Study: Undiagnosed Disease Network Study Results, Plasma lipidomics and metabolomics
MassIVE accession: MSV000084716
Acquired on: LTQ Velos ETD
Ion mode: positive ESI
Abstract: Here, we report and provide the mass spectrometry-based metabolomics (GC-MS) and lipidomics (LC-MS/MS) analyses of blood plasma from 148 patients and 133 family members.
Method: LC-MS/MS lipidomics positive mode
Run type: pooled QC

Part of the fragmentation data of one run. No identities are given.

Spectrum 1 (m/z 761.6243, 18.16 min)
MZ 184.0820 | abundance 83
MZ 502.4344 | abundance 20
MZ 523.2767 | abundance 37
MZ 526.3744 | abundance 15
MZ 578.5591 | abundance 33
MZ 610.3304 | abundance 25
MZ 620.6689 | abundance 16
MZ 621.8391 | abundance 12
MZ 634.1066 | abundance 41
MZ 702.6719 | abundance 24
MZ 703.6167 | abundance 46
MZ 719.5892 | abundance 30
MZ 732.6166 | abundance 16
MZ 743.6926 | abundance 100

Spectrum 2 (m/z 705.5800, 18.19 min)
MZ 184.0998 | abundance 100
MZ 185.0932 | abundance 21
MZ 686.6134 | abundance 10
MZ 687.6561 | abundance 5

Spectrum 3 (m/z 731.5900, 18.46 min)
MZ 184.0732 | abundance 100
MZ 185.0769 | abundance 25
MZ 186.0776 | abundance 11

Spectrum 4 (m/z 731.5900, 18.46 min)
MZ 184.0578 | abundance 100
MZ 185.0800 | abundance 31
MZ 186.1087 | abundance 10
MZ 713.7007 | abundance 16

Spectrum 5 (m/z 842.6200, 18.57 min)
MZ 96.0998 | abundance 7
MZ 146.9818 | abundance 22
MZ 184.0732 | abundance 100
MZ 216.7493 | abundance 7
MZ 478.3270 | abundance 19
MZ 526.3266 | abundance 13
MZ 590.6686 | abundance 7
MZ 599.4992 | abundance 11
MZ 621.4850 | abundance 40
MZ 624.2958 | abundance 17
MZ 677.1461 | abundance 7
MZ 745.4711 | abundance 13
MZ 761.4379 | abundance 8
MZ 820.5179 | abundance 21

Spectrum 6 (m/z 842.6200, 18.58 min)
MZ 184.1215 | abundance 8
MZ 783.6602 | abundance 24
MZ 784.7352 | abundance 100
MZ 804.6086 | abundance 78
MZ 805.5976 | abundance 26

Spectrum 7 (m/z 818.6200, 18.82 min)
MZ 183.9886 | abundance 99
MZ 635.6403 | abundance 4
MZ 759.5589 | abundance 18
MZ 760.5755 | abundance 100
MZ 780.4961 | abundance 43
MZ 781.5942 | abundance 15

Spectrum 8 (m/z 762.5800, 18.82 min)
MZ 184.0733 | abundance 100
MZ 185.0770 | abundance 42
MZ 186.0777 | abundance 44
MZ 187.0810 | abundance 9

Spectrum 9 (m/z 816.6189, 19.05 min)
MZ 184.0005 | abundance 100
MZ 502.3267 | abundance 12
MZ 503.3120 | abundance 5
MZ 504.4225 | abundance 20
MZ 505.4340 | abundance 9
MZ 506.3693 | abundance 7
MZ 526.3067 | abundance 6
MZ 550.3037 | abundance 18
MZ 674.8428 | abundance 27
MZ 675.5129 | abundance 35
MZ 757.2883 | abundance 6
MZ 758.6155 | abundance 35
MZ 799.5730 | abundance 18

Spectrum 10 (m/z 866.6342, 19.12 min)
MZ 502.3722 | abundance 22
MZ 504.4911 | abundance 8
MZ 584.4316 | abundance 10
MZ 683.4963 | abundance 10
MZ 781.5844 | abundance 83
MZ 782.6688 | abundance 5
MZ 784.6729 | abundance 5
MZ 806.6268 | abundance 76
MZ 807.5618 | abundance 21
MZ 808.6656 | abundance 100
MZ 866.6227 | abundance 10

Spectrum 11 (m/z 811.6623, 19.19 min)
MZ 184.0316 | abundance 100
MZ 185.0259 | abundance 23
MZ 186.0797 | abundance 11
MZ 753.7167 | abundance 14

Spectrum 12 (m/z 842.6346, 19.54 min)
MZ 184.0339 | abundance 15
MZ 659.4614 | abundance 5
MZ 782.8956 | abundance 6
MZ 783.6027 | abundance 40
MZ 784.6236 | abundance 100

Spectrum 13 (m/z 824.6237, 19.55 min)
MZ 184.0733 | abundance 25
MZ 185.0485 | abundance 10
MZ 625.6402 | abundance 6
MZ 641.5328 | abundance 8
MZ 764.5110 | abundance 11
MZ 765.5634 | abundance 92
MZ 766.5771 | abundance 100

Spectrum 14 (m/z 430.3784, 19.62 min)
MZ 164.0833 | abundance 17
MZ 165.0909 | abundance 27
MZ 205.1224 | abundance 6
MZ 430.3803 | abundance 100

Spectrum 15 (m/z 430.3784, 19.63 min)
MZ 136.0544 | abundance 7
MZ 163.1438 | abundance 6
MZ 164.0859 | abundance 77
MZ 165.0858 | abundance 100
MZ 166.0509 | abundance 8
MZ 177.2186 | abundance 5
MZ 205.1367 | abundance 79
MZ 219.1964 | abundance 5
MZ 387.4435 | abundance 22
MZ 401.3840 | abundance 7
MZ 411.4245 | abundance 6
MZ 412.4006 | abundance 4
MZ 415.3569 | abundance 4

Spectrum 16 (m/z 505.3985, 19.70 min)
MZ 446.3850 | abundance 4
MZ 447.3221 | abundance 7
MZ 487.3857 | abundance 11
MZ 488.4482 | abundance 7
MZ 496.8364 | abundance 100
MZ 497.4373 | abundance 36

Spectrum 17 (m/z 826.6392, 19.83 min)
MZ 184.0618 | abundance 22
MZ 462.3288 | abundance 24
MZ 464.4711 | abundance 7
MZ 559.7493 | abundance 6
MZ 570.3287 | abundance 5
MZ 602.5094 | abundance 8
MZ 643.6524 | abundance 8
MZ 741.7587 | abundance 6
MZ 764.8002 | abundance 8
MZ 767.4907 | abundance 99
MZ 768.6063 | abundance 100
MZ 791.6175 | abundance 7
MZ 794.7310 | abundance 5
MZ 797.7823 | abundance 6

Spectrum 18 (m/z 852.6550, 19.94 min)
MZ 184.2188 | abundance 7
MZ 464.3774 | abundance 7
MZ 669.6390 | abundance 11
MZ 735.6189 | abundance 13
MZ 770.7070 | abundance 7
MZ 792.6460 | abundance 13
MZ 793.6086 | abundance 76
MZ 794.7106 | abundance 100
MZ 816.6323 | abundance 8
MZ 817.7170 | abundance 7
MZ 818.7520 | abundance 7
MZ 823.7657 | abundance 9
MZ 834.6733 | abundance 10
MZ 852.6667 | abundance 15

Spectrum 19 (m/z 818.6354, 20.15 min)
MZ 184.0168 | abundance 34
MZ 758.6007 | abundance 5
MZ 759.5822 | abundance 42
MZ 760.6005 | abundance 100

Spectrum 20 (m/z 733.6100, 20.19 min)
MZ 184.0732 | abundance 100
MZ 185.0769 | abundance 24
MZ 186.0776 | abundance 10

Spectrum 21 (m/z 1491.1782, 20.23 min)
MZ 731.5864 | abundance 58
MZ 732.5864 | abundance 44
MZ 760.5697 | abundance 82
MZ 761.5610 | abundance 66
MZ 774.5710 | abundance 9
MZ 775.5662 | abundance 7
MZ 943.6022 | abundance 100
MZ 944.6202 | abundance 89

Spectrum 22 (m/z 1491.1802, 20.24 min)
MZ 731.6046 | abundance 56
MZ 760.5886 | abundance 85
MZ 774.6210 | abundance 9
MZ 943.6528 | abundance 100

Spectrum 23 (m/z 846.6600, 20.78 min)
MZ 184.0823 | abundance 42
MZ 787.5082 | abundance 21
MZ 788.6440 | abundance 64
MZ 808.6535 | abundance 100
MZ 809.6453 | abundance 29

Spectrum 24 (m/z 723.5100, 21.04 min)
MZ 120.9660 | abundance 15
MZ 133.0862 | abundance 6
MZ 146.9819 | abundance 34
MZ 184.0732 | abundance 60
MZ 185.0771 | abundance 30
MZ 186.0779 | abundance 35
MZ 187.0817 | abundance 6
MZ 577.5146 | abundance 14
MZ 598.5526 | abundance 9
MZ 599.4995 | abundance 17
MZ 603.5349 | abundance 79
MZ 625.5148 | abundance 100

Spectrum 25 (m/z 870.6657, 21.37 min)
MZ 104.1076 | abundance 7
MZ 146.9817 | abundance 23
MZ 184.0729 | abundance 100
MZ 215.7992 | abundance 5
MZ 507.4874 | abundance 4
MZ 515.2946 | abundance 7
MZ 535.3050 | abundance 5
MZ 541.3173 | abundance 5
MZ 563.0137 | abundance 5
MZ 602.7169 | abundance 5
MZ 651.5056 | abundance 7
MZ 665.5817 | abundance 6
MZ 687.5655 | abundance 12
MZ 811.5464 | abundance 13

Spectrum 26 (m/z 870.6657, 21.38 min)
MZ 490.3649 | abundance 6
MZ 687.5941 | abundance 8
MZ 751.5013 | abundance 6
MZ 788.4791 | abundance 5
MZ 810.5750 | abundance 8
MZ 811.5671 | abundance 100
MZ 812.5976 | abundance 84

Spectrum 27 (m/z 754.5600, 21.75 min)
MZ 361.2688 | abundance 16
MZ 362.2754 | abundance 25
MZ 363.2724 | abundance 16
MZ 392.2925 | abundance 69
MZ 393.2983 | abundance 100
MZ 394.2874 | abundance 54
MZ 735.6805 | abundance 13
MZ 736.6215 | abundance 35

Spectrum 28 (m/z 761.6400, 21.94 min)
MZ 184.0152 | abundance 100
MZ 185.0133 | abundance 25
MZ 186.0118 | abundance 7
MZ 742.6370 | abundance 7
MZ 743.7390 | abundance 11

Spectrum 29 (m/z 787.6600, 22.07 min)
MZ 184.0740 | abundance 100
MZ 185.1052 | abundance 24
MZ 186.1142 | abundance 7
MZ 768.8136 | abundance 5
MZ 769.7535 | abundance 16

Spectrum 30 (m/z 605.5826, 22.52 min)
MZ 299.2365 | abundance 94
MZ 300.2228 | abundance 4
MZ 346.3504 | abundance 79
MZ 569.8214 | abundance 9
MZ 570.5905 | abundance 100
MZ 587.9520 | abundance 8
MZ 588.6005 | abundance 95
